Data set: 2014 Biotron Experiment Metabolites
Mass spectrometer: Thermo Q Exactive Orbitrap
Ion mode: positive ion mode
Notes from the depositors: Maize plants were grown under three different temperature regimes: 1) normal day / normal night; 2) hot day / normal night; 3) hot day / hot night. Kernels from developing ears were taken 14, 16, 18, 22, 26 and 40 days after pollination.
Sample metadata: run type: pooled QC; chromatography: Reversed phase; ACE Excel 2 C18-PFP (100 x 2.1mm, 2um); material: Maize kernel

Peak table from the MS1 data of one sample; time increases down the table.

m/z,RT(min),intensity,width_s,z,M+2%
121.053,0.02,2.2e5,1,-,-
96.056,0.02,1.1e5,2,-,-
135.038,0.03,4.8e5,2,-,-
71.037,0.03,2.8e5,2,-,-
137.086,0.03,2.5e5,2,-,-
94.029,0.03,2.5e5,3,-,-
135.119,0.03,2.5e5,2,-,-
120.021,0.03,1.1e5,3,-,-
82.045,0.03,8.6e4,1,-,-
122.059,0.05,7.8e5,3,-,-
200.093,0.05,8.6e4,3,-,-
94.072,0.05,8.0e4,1,-,-
108.056,0.06,9.8e5,3,-,-
162.080,0.06,7.2e5,3,-,-
179.093,0.06,5.1e5,3,-,-
136.087,0.06,3.4e5,3,-,-
150.079,0.06,1.4e6,2,-,-
153.077,0.06,1.1e6,2,-,-
123.067,0.06,1.1e6,2,-,-
74.097,0.06,8.7e5,2,-,-
166.109,0.06,8.0e5,1,-,-
113.071,0.06,6.7e5,3,-,-
140.082,0.06,6.2e5,2,-,-
121.052,0.06,5.1e5,1,-,-
167.093,0.06,5.1e5,1,-,-
96.056,0.06,4.8e5,1,-,-
122.072,0.06,4.3e5,2,-,-
124.051,0.06,3.9e5,4,-,-
138.067,0.06,3.7e5,1,-,-
123.092,0.06,3.6e5,2,-,-
122.047,0.06,3.0e5,3,-,-
152.082,0.06,2.7e5,2,-,-
86.097,0.07,8.6e5,1,-,-
124.024,0.07,6.9e5,1,-,-
87.056,0.07,4.2e5,2,-,-
180.022,0.07,5.4e5,1,-,-
212.119,0.07,4.3e5,2,-,-
213.983,0.07,3.6e5,2,-,-
133.521,0.07,1.7e5,2,-,-
222.017,0.08,1.2e6,2,-,-
120.026,0.08,7.6e5,2,-,-
223.015,0.08,6.3e5,2,-,-
133.033,0.08,5.4e5,1,-,-
129.536,0.08,4.6e5,1,-,-
304.917,0.08,4.4e5,1,-,-
134.530,0.08,3.7e5,1,-,-
91.009,0.08,2.7e5,1,-,-
97.969,0.08,1.4e6,2,-,-
155.991,0.08,1.4e6,1,-,-
140.962,0.08,1.4e6,2,-,-
153.994,0.08,1.3e6,1,-,-
168.988,0.08,1.3e6,2,-,-
90.007,0.08,1.2e6,2,-,-
148.475,0.08,1.2e6,1,-,-
183.982,0.08,1.1e6,2,-,-
142.959,0.08,1.1e6,2,-,-
137.988,0.08,1.1e6,2,-,-
201.991,0.08,9.0e5,2,-,-
185.984,0.08,8.3e5,2,-,-
100.012,0.08,7.5e5,1,-,-
242.023,0.08,6.6e5,1,-,-
400.846,0.08,6.2e5,1,-,-
122.965,0.08,5.9e5,2,-,-
332.911,0.08,5.4e5,1,-,-
209.946,0.08,5.1e5,3,-,-
142.992,0.08,4.9e5,1,-,-
158.986,0.08,4.3e5,2,-,-
145.954,0.08,4.2e5,1,-,-
118.028,0.08,3.9e5,2,-,-
157.006,0.08,3.9e5,1,-,-
105.520,0.08,3.5e5,1,-,-
175.492,0.08,3.2e5,2,-,-
190.979,0.08,1.4e5,1,-,-
276.897,0.09,7.6e5,1,-,-
112.967,0.09,7.0e5,1,-,-
304.892,0.09,6.8e5,1,-,-
138.495,0.09,5.7e5,1,-,-
193.930,0.09,5.6e5,1,-,-
126.034,0.09,4.8e5,2,-,-
104.031,0.09,4.7e5,3,-,-
143.040,0.09,4.6e5,4,-,-
154.486,0.09,4.5e5,1,-,-
87.005,0.09,4.2e5,1,-,-
111.541,0.09,4.0e5,2,-,-
115.051,0.09,2.9e5,38,-,-
100.076,0.09,2.9e5,20,-,-
101.509,0.09,2.6e5,2,-,-
247.943,0.09,2.2e5,1,-,-
80.050,0.09,2.2e5,14,-,-
127.051,0.09,2.0e5,22,-,-
318.887,0.09,1.9e5,2,-,-
174.954,0.09,1.6e5,2,-,-
137.071,0.09,1.3e5,30,-,-
195.994,0.09,1.4e6,3,-,-
145.035,0.09,1.3e6,6,-,-
172.957,0.09,4.7e5,3,-,-
167.999,0.09,4.6e5,2,-,-
126.055,0.09,4.1e5,21,-,-
124.040,0.09,3.8e5,2,-,-
126.972,0.09,2.8e5,2,-,-
127.039,0.09,2.6e5,37,-,-
102.533,0.09,2.5e5,2,-,-
227.983,0.09,2.2e5,2,-,-
137.060,0.09,2.0e5,2,-,-
96.045,0.09,2.0e5,10,-,-
104.071,0.09,2.0e5,27,-,-
214.004,0.09,1.6e5,2,-,-
130.123,0.09,1.1e5,21,-,-
295.896,0.09,1.1e5,1,-,-
206.021,0.09,9.6e4,2,-,-
176.972,0.10,5.2e5,34,-,-
165.983,0.10,4.0e5,2,-,-
172.977,0.10,3.8e5,7,-,-
190.993,0.10,3.4e5,5,-,-
218.984,0.10,2.1e5,5,-,-
72.045,0.10,1.9e5,9,-,-
217.999,0.10,1.7e5,5,-,-
108.024,0.10,1.7e5,2,-,-
126.092,0.10,1.6e5,19,-,-
144.066,0.10,1.5e5,32,-,-
128.107,0.10,1.5e5,22,-,-
136.040,0.10,1.4e5,16,-,-
162.002,0.10,1.3e5,3,-,-
129.066,0.10,1.3e5,35,-,-
190.003,0.10,1.3e5,36,-,-
197.993,0.10,1.2e5,2,-,-
125.035,0.10,1.0e5,8,-,-
76.077,0.10,9.6e4,4,-,-
260.924,0.10,8.1e4,4,-,-
184.486,0.10,7.4e4,3,-,-
178.991,0.10,3.3e5,4,-,-
108.045,0.10,2.7e5,15,-,-
149.030,0.10,8.9e4,12,-,-
233.967,0.10,7.7e4,11,-,-
144.102,0.11,8.1e4,23,-,-
112.040,0.12,3.7e5,24,-,-
97.040,0.12,2.9e5,30,-,-
193.974,0.12,2.6e5,7,-,-
93.022,0.12,2.1e5,7,-,-
129.055,0.12,1.7e5,3,-,-
123.056,0.13,2.4e5,27,-,-
110.061,0.13,1.9e5,26,-,-
158.081,0.13,7.4e4,22,-,-
110.072,0.13,1.3e5,23,-,-
181.009,0.13,1.2e5,10,-,-
161.050,0.13,8.5e4,9,-,-
90.977,0.14,5.2e5,34,-,-
97.992,0.14,1.4e5,33,-,-
120.045,0.14,1.2e5,9,-,-
108.081,0.14,9.4e4,17,-,-
86.061,0.15,5.2e5,35,-,-
83.050,0.15,1.4e5,21,-,-
97.066,0.15,2.8e5,18,-,-
163.046,0.15,2.4e5,12,-,-
102.092,0.16,4.8e5,25,1,-
94.066,0.16,4.2e5,22,-,-
91.028,0.16,3.9e5,31,-,-
118.051,0.16,2.2e5,40,-,-
112.051,0.16,2.0e5,1,-,-
226.951,0.16,1.6e5,32,-,-
85.066,0.16,3.2e5,17,-,-
84.045,0.16,2.6e5,24,-,-
165.042,0.16,1.2e5,17,-,-
81.521,0.17,7.0e5,2,-,-
185.023,0.17,5.7e5,14,1,-
76.040,0.17,2.7e5,36,-,-
121.065,0.17,1.4e5,12,-,-
255.944,0.17,1.2e5,12,-,-
105.045,0.17,9.7e4,16,-,-
83.086,0.17,8.4e4,25,-,-
88.051,0.17,7.6e4,10,-,-
125.097,0.18,4.0e5,28,1,-
128.071,0.18,3.4e5,32,-,-
155.071,0.18,1.2e5,36,-,-
86.036,0.18,8.1e4,28,-,-
120.024,0.18,2.0e5,2,-,-
113.060,0.19,7.7e5,31,-,-
85.029,0.19,6.6e5,20,-,-
99.081,0.19,3.3e5,17,-,-
130.008,0.19,1.6e5,33,-,-
109.102,0.19,1.6e5,35,-,-
116.079,0.19,1.5e5,16,-,-
102.064,0.19,9.7e4,12,-,-
153.128,0.19,7.5e4,36,-,-
129.091,0.19,1.1e6,20,-,-
99.045,0.19,6.2e5,33,-,-
87.045,0.19,5.9e5,22,-,-
114.055,0.19,5.4e5,34,-,-
127.076,0.19,5.1e5,32,-,-
141.091,0.19,4.0e5,36,-,-
152.947,0.19,3.6e5,31,-,-
113.097,0.19,2.7e5,23,-,-
119.061,0.19,2.5e5,29,-,-
120.056,0.19,1.7e5,37,-,-
81.071,0.19,1.2e5,20,-,-
95.086,0.19,1.0e5,26,-,-
132.066,0.19,8.4e4,34,-,-
90.056,0.20,4.2e5,27,-,-
111.081,0.20,3.9e5,23,-,-
135.056,0.20,1.8e5,37,-,-
